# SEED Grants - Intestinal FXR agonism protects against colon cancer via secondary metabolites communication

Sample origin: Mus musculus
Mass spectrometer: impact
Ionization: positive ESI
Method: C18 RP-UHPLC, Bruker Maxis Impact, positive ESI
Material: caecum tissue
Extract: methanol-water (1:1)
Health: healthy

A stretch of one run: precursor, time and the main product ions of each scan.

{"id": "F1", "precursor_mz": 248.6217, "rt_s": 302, "moz": [98.055, 106.070, 144.047, 163.062, 167.084, 182.099, 183.105, 188.034, 195.102, 196.114, 197.120, 198.118, 202.095, 210.129, 211.135, 212.142, 213.112], "RelativeIntensity": [7.95, 4.47, 2.83, 2.22, 2.27, 8.20, 3.96, 2.46, 2.36, 14.82, 100.00, 14.31, 2.06, 2.83, 18.12, 5.00, 2.32]}

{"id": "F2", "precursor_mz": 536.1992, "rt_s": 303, "moz": [182.097, 183.104, 184.107, 263.061, 264.064], "RelativeIntensity": [6.72, 100.00, 13.34, 33.91, 4.70]}

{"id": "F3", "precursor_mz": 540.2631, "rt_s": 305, "moz": [183.103, 184.107, 220.112, 234.128, 235.135, 236.142, 237.146, 251.130, 253.145, 263.061, 264.064, 268.133, 397.192, 398.200, 399.202, 426.194, 427.198, 540.263], "RelativeIntensity": [14.87, 9.27, 10.19, 8.87, 100.00, 50.29, 7.67, 4.00, 3.29, 3.05, 2.19, 4.03, 2.02, 33.81, 9.97, 8.84, 2.66, 46.83]}

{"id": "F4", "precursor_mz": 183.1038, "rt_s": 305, "moz": [115.056, 129.069, 139.053, 140.061, 141.068, 143.075, 144.086, 154.076, 155.089, 156.091, 165.070, 166.076, 167.077, 168.079, 169.062, 180.082, 181.088, 183.105], "RelativeIntensity": [4.31, 4.67, 4.25, 6.71, 8.62, 7.52, 4.87, 12.72, 6.84, 4.19, 11.47, 56.98, 22.23, 21.46, 4.34, 11.91, 77.25, 100.00]}

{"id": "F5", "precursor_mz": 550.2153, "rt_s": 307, "moz": [159.069, 194.098, 195.104, 196.111, 197.115, 213.116, 276.071, 277.077, 278.080, 279.075], "RelativeIntensity": [2.22, 2.01, 39.18, 48.80, 6.51, 3.09, 6.14, 100.00, 17.21, 4.13]}

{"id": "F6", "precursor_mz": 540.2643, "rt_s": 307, "moz": [166.054, 183.104, 184.106, 195.105, 220.111, 234.128, 235.135, 236.141, 237.146, 249.152, 250.156, 251.130, 252.137, 253.146, 254.146, 398.200, 538.283, 540.264], "RelativeIntensity": [8.40, 18.97, 8.20, 8.34, 13.43, 9.66, 100.00, 45.87, 8.07, 21.06, 8.21, 9.16, 9.99, 64.99, 10.68, 28.03, 24.02, 42.53]}

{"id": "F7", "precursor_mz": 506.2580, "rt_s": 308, "moz": [233.120, 234.127, 235.131, 266.117, 506.258], "RelativeIntensity": [6.41, 40.99, 6.70, 3.85, 100.00]}

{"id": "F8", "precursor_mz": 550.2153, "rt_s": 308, "moz": [183.102, 194.100, 195.104, 196.111, 197.118, 213.114, 228.099, 235.135, 263.166, 276.071, 277.077, 278.079, 279.075, 280.155], "RelativeIntensity": [5.63, 5.52, 39.50, 45.24, 9.39, 3.91, 2.73, 2.06, 2.21, 7.88, 100.00, 16.16, 3.67, 2.72]}

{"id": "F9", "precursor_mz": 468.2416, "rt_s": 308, "moz": [146.061, 159.067, 164.072, 170.096, 171.104, 182.097, 183.104, 194.096, 195.104, 196.107, 198.092, 199.098, 256.132, 274.145], "RelativeIntensity": [13.12, 2.02, 10.96, 3.18, 9.33, 2.90, 17.20, 3.41, 23.28, 4.68, 30.05, 100.00, 2.49, 35.13]}

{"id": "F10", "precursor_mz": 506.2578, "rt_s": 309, "moz": [183.102, 233.120, 234.128, 235.131, 266.116, 506.257], "RelativeIntensity": [1.41, 7.75, 50.78, 8.54, 7.26, 100.00]}

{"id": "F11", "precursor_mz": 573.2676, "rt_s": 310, "moz": [182.098, 183.106, 196.113, 197.119, 198.123, 211.136, 225.114, 235.136, 267.163, 268.163, 281.141, 540.264], "RelativeIntensity": [2.58, 3.82, 11.79, 100.00, 16.89, 6.03, 2.43, 2.85, 17.10, 4.68, 4.00, 2.05]}

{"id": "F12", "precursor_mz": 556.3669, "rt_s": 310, "moz": [120.083, 166.087, 183.104, 195.101, 197.117, 225.114, 226.121, 249.151, 250.156, 253.144, 267.159, 337.259, 355.263, 502.334, 537.276, 538.285, 539.286, 540.297], "RelativeIntensity": [16.82, 28.44, 18.60, 8.07, 18.95, 37.30, 10.71, 49.66, 29.00, 29.15, 14.84, 13.59, 8.04, 9.30, 16.11, 100.00, 35.47, 12.18]}

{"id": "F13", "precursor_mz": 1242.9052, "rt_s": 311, "moz": [355.266, 356.269, 373.276, 374.279, 375.281, 391.286, 392.289, 426.324, 427.328, 431.279, 799.577, 800.582, 817.587, 818.591, 819.595], "RelativeIntensity": [14.62, 3.70, 100.00, 25.02, 3.34, 10.70, 2.92, 43.38, 10.34, 3.74, 7.01, 3.21, 32.47, 14.72, 4.60]}

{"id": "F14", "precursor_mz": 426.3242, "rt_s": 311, "moz": [133.102, 145.102, 147.118, 159.118, 161.134, 199.149, 211.149, 213.165, 227.180, 245.155, 247.170, 261.185, 273.186, 337.254, 355.265, 356.269, 373.275, 374.279], "RelativeIntensity": [4.31, 3.99, 7.75, 6.44, 5.38, 5.45, 3.89, 11.68, 4.08, 8.36, 9.61, 7.07, 3.98, 6.29, 100.00, 25.44, 19.90, 5.17]}

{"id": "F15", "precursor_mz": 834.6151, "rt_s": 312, "moz": [337.253, 355.265, 356.268, 357.273, 373.276, 374.279, 375.282, 391.286, 426.324, 427.326, 817.589], "RelativeIntensity": [3.06, 81.93, 19.32, 2.39, 100.00, 23.68, 3.47, 7.17, 22.94, 6.27, 2.26]}

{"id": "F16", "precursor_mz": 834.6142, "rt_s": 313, "moz": [337.256, 355.265, 356.268, 357.271, 373.276, 374.279, 375.282, 391.286, 426.324, 427.327, 817.586], "RelativeIntensity": [3.81, 100.00, 24.83, 2.94, 89.36, 21.58, 2.32, 7.85, 19.10, 5.73, 2.45]}

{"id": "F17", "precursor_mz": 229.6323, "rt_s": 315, "moz": [92.058, 161.081, 165.071, 166.077, 167.081, 168.080, 169.085, 181.092, 182.094, 183.103, 184.109, 198.071, 199.074, 200.079], "RelativeIntensity": [3.63, 3.92, 15.39, 35.01, 9.39, 5.59, 3.15, 5.83, 11.04, 100.00, 25.12, 4.21, 34.23, 7.10]}

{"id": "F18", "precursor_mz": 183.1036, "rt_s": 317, "moz": [115.055, 116.062, 140.062, 141.068, 142.075, 144.080, 153.069, 154.076, 156.092, 164.062, 165.070, 166.077, 167.078, 168.080, 169.064, 180.081, 181.088, 183.103], "RelativeIntensity": [2.58, 3.43, 3.69, 3.21, 3.35, 2.20, 4.83, 4.02, 2.46, 2.75, 7.71, 54.44, 21.50, 14.89, 5.48, 10.72, 52.83, 100.00]}

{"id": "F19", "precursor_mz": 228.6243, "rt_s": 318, "moz": [128.052, 129.035, 146.062, 147.045, 163.063, 165.070, 166.077, 167.081, 168.082, 169.088, 174.055, 181.088, 182.096, 183.103, 184.108, 185.113, 199.075, 200.077], "RelativeIntensity": [2.63, 3.27, 2.78, 2.65, 2.64, 5.91, 34.55, 9.34, 3.34, 2.80, 9.05, 9.23, 10.21, 100.00, 20.95, 2.41, 18.38, 2.80]}

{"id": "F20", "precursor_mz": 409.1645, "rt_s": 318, "moz": [95.086, 121.101, 133.101, 137.135, 140.078, 161.138, 182.095, 183.104, 184.107, 207.139, 213.126, 213.165, 223.144, 279.233, 325.111, 355.265, 356.269, 409.169], "RelativeIntensity": [3.28, 2.24, 4.64, 2.14, 2.94, 4.15, 3.17, 100.00, 17.00, 2.08, 2.19, 2.81, 2.22, 4.35, 2.01, 10.89, 4.76, 8.49]}

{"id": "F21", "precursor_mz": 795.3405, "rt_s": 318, "moz": [166.086, 182.098, 183.103, 184.110, 211.132, 337.108, 337.236, 338.112, 338.235, 339.113, 339.160, 409.165, 410.169, 456.235, 555.276, 663.360, 701.366, 775.405], "RelativeIntensity": [2.91, 8.74, 100.00, 13.65, 7.68, 28.76, 5.45, 11.43, 2.43, 3.54, 3.48, 25.27, 8.41, 2.55, 2.68, 2.47, 2.75, 2.58]}

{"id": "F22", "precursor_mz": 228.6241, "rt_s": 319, "moz": [128.050, 129.034, 131.072, 147.044, 156.046, 163.064, 165.071, 166.077, 167.081, 168.081, 169.087, 174.055, 181.088, 182.096, 183.103, 184.108, 199.074, 200.078], "RelativeIntensity": [2.62, 4.05, 2.46, 4.89, 2.63, 2.77, 6.80, 32.86, 8.67, 4.47, 2.61, 8.84, 10.18, 12.57, 100.00, 18.71, 16.38, 3.68]}

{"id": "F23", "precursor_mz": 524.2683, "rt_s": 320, "moz": [220.111, 234.128, 235.135, 236.141, 237.145, 524.267], "RelativeIntensity": [8.25, 6.93, 100.00, 35.89, 4.83, 78.66]}

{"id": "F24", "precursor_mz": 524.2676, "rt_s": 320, "moz": [220.111, 221.117, 234.128, 235.135, 236.141, 237.145, 268.133, 524.267], "RelativeIntensity": [11.21, 2.66, 11.50, 100.00, 46.14, 6.90, 2.28, 76.56]}

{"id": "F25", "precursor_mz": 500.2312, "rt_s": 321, "moz": [183.104, 184.088, 196.113, 197.118, 210.091, 211.098, 211.137, 212.102, 227.130, 235.135, 236.144, 257.143, 285.137, 498.252], "RelativeIntensity": [13.83, 5.59, 2.18, 6.31, 6.76, 100.00, 7.09, 13.51, 4.82, 4.18, 2.65, 4.86, 2.55, 4.34]}

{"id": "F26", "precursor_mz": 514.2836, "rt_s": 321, "moz": [183.103, 195.105, 196.112, 197.116, 211.135, 212.107, 213.114, 214.119, 225.113, 226.123, 227.130, 228.134, 241.146, 499.258, 500.262, 512.299, 514.283], "RelativeIntensity": [6.26, 6.35, 26.44, 6.90, 7.95, 14.71, 81.88, 10.38, 6.02, 6.71, 100.00, 18.62, 6.07, 12.56, 5.19, 2.08, 89.26]}

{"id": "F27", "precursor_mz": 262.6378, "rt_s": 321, "moz": [104.058, 105.074, 118.073, 177.072, 179.086, 193.087, 194.109, 205.090, 206.096, 207.104, 208.111, 220.109, 221.117, 222.122, 234.126, 235.134, 236.140, 237.148], "RelativeIntensity": [13.06, 10.19, 17.26, 9.67, 23.71, 11.80, 11.68, 12.72, 22.03, 33.94, 18.64, 39.06, 53.66, 17.72, 26.93, 96.68, 100.00, 31.59]}

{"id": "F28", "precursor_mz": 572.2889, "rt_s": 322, "moz": [183.104, 207.104, 220.111, 221.117, 233.118, 237.114, 255.124, 267.161, 281.141, 492.241, 493.242, 494.256, 506.259, 518.258, 528.267, 536.265, 537.271, 554.275], "RelativeIntensity": [49.15, 70.21, 63.53, 29.00, 53.66, 35.45, 40.31, 40.84, 100.00, 87.45, 37.04, 36.52, 35.01, 46.92, 27.69, 57.23, 25.44, 31.49]}

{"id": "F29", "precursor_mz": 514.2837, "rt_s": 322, "moz": [183.104, 184.088, 195.105, 196.110, 197.120, 211.135, 212.105, 212.137, 213.113, 224.106, 225.114, 226.117, 227.130, 228.137, 229.091, 257.141, 514.281], "RelativeIntensity": [21.19, 5.58, 2.53, 8.87, 4.39, 9.07, 2.87, 2.02, 10.38, 3.25, 100.00, 15.82, 10.66, 2.68, 4.70, 3.18, 9.80]}

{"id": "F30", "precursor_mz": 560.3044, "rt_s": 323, "moz": [182.099, 183.104, 197.119, 198.124, 211.135, 220.118, 225.114, 235.133, 236.137, 237.149, 253.143, 266.152, 267.160, 268.162, 269.167, 288.178, 526.284, 560.307], "RelativeIntensity": [2.48, 7.90, 36.67, 6.01, 5.91, 2.37, 4.75, 4.28, 2.42, 2.54, 4.28, 5.12, 100.00, 15.78, 3.71, 5.45, 4.76, 21.14]}
